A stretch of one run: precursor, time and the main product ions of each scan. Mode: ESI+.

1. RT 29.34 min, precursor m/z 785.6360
<mz>284.135 291.298 389.322 432.176 451.269 485.976 490.485 528.269 579.991 607.461 650.677 663.156 670.726 683.553 684.292 700.509 711.210 714.284 743.396 744.066 750.350 768.528</mz>
<int>10 8 8 8 8 13 12 7 8 11 19 100 7 12 26 8 9 8 18 17 12 26</int>

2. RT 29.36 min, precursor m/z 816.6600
<mz>269.228 384.076 422.986 433.475 486.218 490.745 492.097 523.153 525.999 558.435 577.311 680.034 684.560 694.366 726.353 758.320 760.456 769.981 774.387 788.401 798.387 800.475</mz>
<int>8 7 9 11 9 8 17 9 8 13 10 17 10 7 12 100 13 14 58 16 47 14</int>

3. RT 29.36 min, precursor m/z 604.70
<mz>415.064 421.258 437.323 453.460 459.081 464.815 475.475 477.415 480.145 489.162 492.446 503.369 517.119 533.574 543.120 544.615 560.152 561.266 569.338 576.262 586.108 587.261</mz>
<int>15 14 17 15 19 14 14 20 18 36 17 20 37 27 16 21 39 62 32 14 54 100</int>

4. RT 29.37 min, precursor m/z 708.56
<mz>233.283 337.269 358.167 397.963 399.176 417.882 429.172 532.382 539.423 562.228 588.546 607.150 629.535 636.470 646.270 663.330 673.266 675.964 678.354 680.449 690.439 691.259</mz>
<int>8 5 6 5 5 8 8 6 6 8 21 5 10 5 5 100 6 5 6 13 27 14</int>

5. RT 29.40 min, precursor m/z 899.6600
<mz>451.289 480.299 491.146 511.996 557.265 563.660 576.576 592.989 606.472 623.508 639.309 680.863 711.448 716.916 750.157 762.756 783.070 797.574 798.861 813.577 819.595 869.452</mz>
<int>26 29 38 31 45 76 46 54 100 39 54 30 23 95 79 82 57 46 28 95 39 41</int>

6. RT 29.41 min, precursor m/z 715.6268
<mz>288.058 290.334 413.203 417.398 427.335 451.211 475.186 512.406 533.168 569.425 627.421 645.583 653.523 657.308 669.258 671.622 680.161 687.319 688.519 697.218 697.914 705.975</mz>
<int>23 19 38 16 18 19 17 27 24 24 19 17 15 27 29 26 31 22 17 28 100 17</int>

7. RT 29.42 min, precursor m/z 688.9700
<mz>277.912 355.234 359.183 368.177 375.388 385.403 426.765 501.210 503.125 526.292 530.348 549.304 553.640 628.071 631.169 642.799 645.195 653.297 660.432 670.360 671.341 679.891</mz>
<int>20 19 21 17 21 37 16 17 27 22 18 21 25 18 31 23 69 19 23 100 59 16</int>

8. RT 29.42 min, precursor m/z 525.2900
<mz>303.130 310.186 382.860 388.950 426.211 429.126 437.160 438.133 441.140 445.363 457.213 465.317 466.004 471.153 482.343 496.257 496.889 503.298 506.369 507.118 508.256 525.288</mz>
<int>4 8 5 6 4 4 10 4 6 9 8 5 4 8 9 5 4 4 10 47 12 100</int>

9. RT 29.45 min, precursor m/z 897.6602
<mz>363.060 382.997 417.286 447.388 469.097 482.563 495.313 515.154 519.990 565.452 587.113 617.290 655.625 656.679 714.785 718.876 761.974 781.352 787.098 840.055 852.837 880.040</mz>
<int>34 30 30 41 100 45 28 42 29 33 59 52 28 41 39 94 67 43 34 53 78 41</int>

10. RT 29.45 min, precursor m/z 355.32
<mz>200.022 210.238 225.078 260.016 285.268 295.149 296.126 298.363 299.250 310.238 311.179 312.119 313.173 314.230 323.259 327.207 328.101 331.138 332.032 337.141 338.179 339.327</mz>
<int>4 3 3 4 5 11 11 4 3 4 7 7 87 100 4 8 10 19 15 30 29 7</int>

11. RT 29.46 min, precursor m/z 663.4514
<mz>257.130 386.229 463.895 518.944 544.613 551.220 551.764 552.361 577.199 579.261 591.267 601.260 605.254 607.340 608.245 618.023 621.748 629.616 634.486 646.293 647.351 647.904</mz>
<int>4 3 3 4 4 11 5 29 4 8 4 3 4 20 100 5 4 4 3 11 18 5</int>

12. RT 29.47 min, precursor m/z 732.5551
<mz>216.261 400.359 406.445 426.098 434.884 440.072 449.240 454.243 463.029 479.143 533.442 560.143 616.468 617.443 638.478 652.367 664.318 686.888 696.480 700.507 704.480 714.230</mz>
<int>31 35 22 49 32 21 34 28 24 21 44 32 20 39 23 40 47 47 23 22 22 100</int>

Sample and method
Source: Ircinia campana
Instrument: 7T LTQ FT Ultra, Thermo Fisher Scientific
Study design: Dissolved organic matter in reef seawater was profiled to test how sponge metabolism changes its composition. Seawater entering (inhalant) and exiting (exhalent) two Caribbean sponge species was compared with off reef seawater.
Treatment: inhalant reef water
Material: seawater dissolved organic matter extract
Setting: near-shore hard bottom reef
Method: reverse phase LC, positive ESI, FT-ICR
Data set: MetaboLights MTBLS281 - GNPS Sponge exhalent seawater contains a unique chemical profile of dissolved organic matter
